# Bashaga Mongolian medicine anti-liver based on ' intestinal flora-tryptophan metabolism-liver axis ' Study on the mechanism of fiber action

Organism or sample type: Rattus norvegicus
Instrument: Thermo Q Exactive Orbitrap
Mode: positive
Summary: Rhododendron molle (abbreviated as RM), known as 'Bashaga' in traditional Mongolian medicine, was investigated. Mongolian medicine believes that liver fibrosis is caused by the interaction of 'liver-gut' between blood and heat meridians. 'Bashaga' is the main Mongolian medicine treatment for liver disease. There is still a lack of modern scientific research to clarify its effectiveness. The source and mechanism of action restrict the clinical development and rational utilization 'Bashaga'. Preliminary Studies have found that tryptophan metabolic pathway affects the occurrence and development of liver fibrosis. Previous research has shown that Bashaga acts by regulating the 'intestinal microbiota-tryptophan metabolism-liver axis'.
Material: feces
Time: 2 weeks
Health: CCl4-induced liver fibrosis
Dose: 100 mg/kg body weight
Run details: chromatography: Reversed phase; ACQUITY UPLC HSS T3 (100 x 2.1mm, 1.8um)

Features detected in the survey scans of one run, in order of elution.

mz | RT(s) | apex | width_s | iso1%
319.1900 | 314 | 2.2e5 | 35 | -
614.3740 | 314 | 1.9e5 | 24 | -
405.3110 | 316 | 8.3e5 | 9 | -
382.2219 | 316 | 3.8e5 | 11 | -
231.1743 | 316 | 3.5e5 | 15 | -
323.2578 | 316 | 2.7e5 | 39 | -
318.6879 | 316 | 2.2e5 | 9 | -
378.2308 | 316 | 2.0e5 | 13 | -
244.2269 | 316 | 2.0e5 | 39 | -
440.3601 | 316 | 2.0e5 | 15 | -
256.2996 | 318 | 1.8e6 | 9 | -
313.2369 | 318 | 1.1e6 | 15 | 19
593.3321 | 318 | 9.3e5 | 11 | 31
393.3147 | 318 | 7.0e5 | 17 | 30
309.2784 | 318 | 4.9e5 | 13 | -
111.5220 | 318 | 3.6e5 | 11 | -
225.1483 | 318 | 2.5e5 | 11 | -
139.1117 | 318 | 1.8e5 | 35 | -
228.1957 | 320 | 1.7e6 | 11 | -
363.3000 | 320 | 9.4e5 | 17 | -
444.3549 | 320 | 9.2e5 | 24 | 19
193.1587 | 320 | 5.3e5 | 17 | -
150.0267 | 320 | 5.1e5 | 15 | -
343.2629 | 320 | 3.9e5 | 13 | -
477.3207 | 320 | 3.8e5 | 13 | -
190.0499 | 320 | 3.6e5 | 13 | -
597.3548 | 320 | 3.5e5 | 28 | -
588.4308 | 320 | 2.7e5 | 15 | -
211.1690 | 320 | 2.6e5 | 9 | -
259.2054 | 320 | 2.1e5 | 17 | -
227.1793 | 320 | 2.1e5 | 15 | -
121.0286 | 320 | 2.0e5 | 11 | -
407.3304 | 322 | 2.2e6 | 15 | 32
280.2632 | 322 | 2.0e6 | 15 | 17
499.3043 | 322 | 1.9e6 | 11 | 41
489.3571 | 322 | 1.9e6 | 11 | 32
421.3096 | 322 | 1.6e6 | 24 | 31
298.2738 | 322 | 1.6e6 | 15 | 18
353.2298 | 322 | 1.3e6 | 22 | 17
268.2632 | 322 | 1.0e6 | 11 | -
453.3006 | 322 | 9.5e5 | 9 | 35
539.2977 | 322 | 7.4e5 | 9 | -
286.2738 | 322 | 7.4e5 | 20 | -
219.1741 | 322 | 6.8e5 | 22 | -
207.1743 | 322 | 5.4e5 | 13 | -
441.2823 | 322 | 3.9e5 | 15 | -
615.3149 | 322 | 3.6e5 | 15 | -
482.3474 | 322 | 3.5e5 | 20 | -
233.1898 | 322 | 3.2e5 | 15 | -
421.3458 | 322 | 2.3e5 | 20 | -
395.3305 | 322 | 2.3e5 | 17 | -
413.3409 | 322 | 2.0e5 | 24 | -
245.1897 | 322 | 1.7e5 | 15 | -
467.3148 | 325 | 1.6e6 | 26 | 28
295.2265 | 325 | 1.6e6 | 22 | 18
277.2160 | 325 | 1.6e6 | 15 | 16
383.2400 | 325 | 1.3e6 | 9 | -
366.3112 | 325 | 1.0e6 | 6 | -
272.2581 | 325 | 7.1e5 | 11 | -
505.2970 | 325 | 4.6e5 | 13 | -
307.2264 | 325 | 4.2e5 | 22 | -
146.9803 | 325 | 2.4e5 | 72 | -
462.3428 | 325 | 1.7e5 | 11 | -
310.2737 | 327 | 5.4e5 | 6 | -
277.1796 | 327 | 4.0e5 | 24 | -
688.3741 | 327 | 3.4e5 | 17 | -
404.3265 | 329 | 1.3e6 | 11 | 36
441.2995 | 329 | 9.4e5 | 15 | -
412.2542 | 329 | 8.8e5 | 9 | -
295.1901 | 329 | 7.9e5 | 9 | -
403.2840 | 329 | 5.5e5 | 9 | -
461.2880 | 329 | 4.9e5 | 17 | -
427.3567 | 329 | 3.3e5 | 45 | -
102.0918 | 329 | 3.2e5 | 95 | -
153.0109 | 329 | 2.6e5 | 80 | -
409.2563 | 329 | 2.3e5 | 20 | -
465.2834 | 329 | 2.2e5 | 24 | -
559.3240 | 329 | 2.0e5 | 22 | -
416.3140 | 331 | 1.1e6 | 11 | -
451.3174 | 331 | 8.7e5 | 11 | -
359.3257 | 331 | 8.5e5 | 9 | -
484.3625 | 331 | 8.0e5 | 13 | -
529.2724 | 331 | 7.0e5 | 11 | -
531.2727 | 331 | 6.7e5 | 11 | -
460.2874 | 331 | 5.4e5 | 19 | -
412.2911 | 331 | 5.2e5 | 15 | -
401.2296 | 331 | 5.1e5 | 13 | -
432.3191 | 331 | 5.1e5 | 17 | -
461.3617 | 331 | 4.5e5 | 20 | -
223.9883 | 331 | 4.4e5 | 190 | -
102.5359 | 331 | 4.1e5 | 74 | -
493.3149 | 331 | 3.4e5 | 20 | -
148.1200 | 331 | 3.2e5 | 19 | -
497.2881 | 331 | 3.1e5 | 23 | -
531.2920 | 331 | 3.0e5 | 19 | -
400.3289 | 331 | 2.7e5 | 39 | -
417.2450 | 331 | 2.3e5 | 9 | -
172.2058 | 331 | 2.1e5 | 52 | -
462.2357 | 333 | 7.0e5 | 11 | -
217.1586 | 333 | 4.2e5 | 17 | -
448.3132 | 333 | 4.2e5 | 13 | -
481.2758 | 333 | 3.1e5 | 17 | -
237.1846 | 333 | 2.9e5 | 13 | -
223.1326 | 335 | 1.4e6 | 13 | -
598.3359 | 335 | 1.2e6 | 9 | -
459.2832 | 335 | 1.1e6 | 9 | -
462.3034 | 335 | 9.5e5 | 11 | -
424.3893 | 335 | 7.4e5 | 11 | -
324.2014 | 335 | 6.6e5 | 11 | -
463.3046 | 335 | 6.0e5 | 26 | -
533.3445 | 335 | 6.0e5 | 26 | -
602.4096 | 335 | 5.5e5 | 11 | -
448.3891 | 335 | 5.0e5 | 24 | -
109.1014 | 335 | 4.0e5 | 26 | -
460.3131 | 335 | 2.6e5 | 56 | -
132.5313 | 335 | 2.4e5 | 50 | -
186.9809 | 335 | 1.7e5 | 24 | -
514.3216 | 338 | 1.6e6 | 11 | -
427.3199 | 338 | 1.3e6 | 19 | -
332.3149 | 338 | 1.1e6 | 13 | -
483.3090 | 338 | 9.3e5 | 15 | -
258.2788 | 338 | 7.9e5 | 9 | -
473.2882 | 338 | 7.5e5 | 15 | -
403.2468 | 338 | 7.3e5 | 15 | -
412.2445 | 338 | 5.8e5 | 11 | -
519.2767 | 338 | 5.1e5 | 11 | -
463.2657 | 338 | 4.4e5 | 19 | -
519.3658 | 338 | 4.3e5 | 19 | -
505.3136 | 338 | 3.4e5 | 17 | -
547.3241 | 338 | 3.3e5 | 26 | -
191.1429 | 338 | 2.7e5 | 45 | -
537.3398 | 338 | 2.7e5 | 13 | -
187.1480 | 340 | 1.9e6 | 11 | -
362.3261 | 340 | 1.8e6 | 8 | -
291.2312 | 340 | 1.5e6 | 11 | -
107.0856 | 340 | 1.5e6 | 6 | -
487.3034 | 340 | 1.5e6 | 21 | 40
105.0701 | 340 | 1.4e6 | 13 | -
169.1221 | 340 | 1.4e6 | 11 | -
464.3575 | 340 | 1.4e6 | 8 | -
329.2675 | 340 | 1.4e6 | 8 | -
175.1116 | 340 | 1.3e6 | 11 | -
445.2938 | 340 | 1.3e6 | 13 | 20
525.3172 | 340 | 1.3e6 | 8 | -
308.2941 | 340 | 1.2e6 | 6 | -
326.3051 | 340 | 1.2e6 | 11 | -
531.3653 | 340 | 1.2e6 | 37 | 38
297.2421 | 340 | 1.1e6 | 8 | -
209.1534 | 340 | 1.1e6 | 23 | -
167.0127 | 340 | 1.1e6 | 34 | -
499.3389 | 340 | 1.0e6 | 11 | -
131.0855 | 340 | 1.0e6 | 13 | -
315.2317 | 340 | 1.0e6 | 11 | -
287.2001 | 340 | 9.6e5 | 11 | -
607.9016 | 340 | 9.3e5 | 6 | -
427.2450 | 340 | 9.2e5 | 9 | -
469.2925 | 340 | 9.2e5 | 15 | -
513.3547 | 340 | 8.9e5 | 15 | -
369.2608 | 340 | 8.9e5 | 11 | -
327.2679 | 340 | 8.8e5 | 11 | -
241.1947 | 340 | 8.7e5 | 11 | -
517.3496 | 340 | 8.4e5 | 17 | -
257.1896 | 340 | 8.2e5 | 8 | -
221.1169 | 340 | 7.7e5 | 8 | -
467.2767 | 340 | 7.6e5 | 11 | -
511.3027 | 340 | 7.5e5 | 8 | -
618.3043 | 340 | 7.2e5 | 8 | -
255.2102 | 340 | 7.1e5 | 19 | -
117.0701 | 340 | 7.0e5 | 15 | -
533.3807 | 340 | 6.9e5 | 26 | -
447.3460 | 340 | 6.6e5 | 11 | -
273.2208 | 340 | 6.4e5 | 13 | -
527.3341 | 340 | 6.1e5 | 13 | -
545.3441 | 340 | 5.9e5 | 28 | -
427.2839 | 340 | 5.8e5 | 15 | -
579.3497 | 340 | 3.6e5 | 21 | -
179.1065 | 340 | 3.3e5 | 21 | -
511.3396 | 340 | 3.0e5 | 13 | -
496.3104 | 340 | 3.0e5 | 19 | -
143.0855 | 340 | 2.6e5 | 21 | -
501.3189 | 342 | 2.2e6 | 13 | -
488.2453 | 342 | 2.2e6 | 11 | 30
804.5643 | 342 | 2.2e6 | 8 | 82
159.1168 | 342 | 2.0e6 | 11 | -
301.2153 | 342 | 2.0e6 | 11 | -
167.1066 | 342 | 1.9e6 | 8 | -
249.1846 | 342 | 1.9e6 | 11 | -
812.5494 | 342 | 1.8e6 | 8 | -
145.1011 | 342 | 1.7e6 | 13 | -
185.1323 | 342 | 1.6e6 | 11 | -
297.2569 | 342 | 1.6e6 | 8 | -
620.3184 | 342 | 1.5e6 | 13 | 31
608.4201 | 342 | 1.4e6 | 8 | 121
217.1949 | 342 | 1.4e6 | 8 | -
173.1324 | 342 | 1.3e6 | 11 | -
193.1223 | 342 | 1.2e6 | 13 | -
529.3495 | 342 | 1.2e6 | 26 | 52
189.1272 | 342 | 1.2e6 | 8 | -
459.3091 | 342 | 1.2e6 | 32 | -
163.1116 | 342 | 1.2e6 | 11 | -
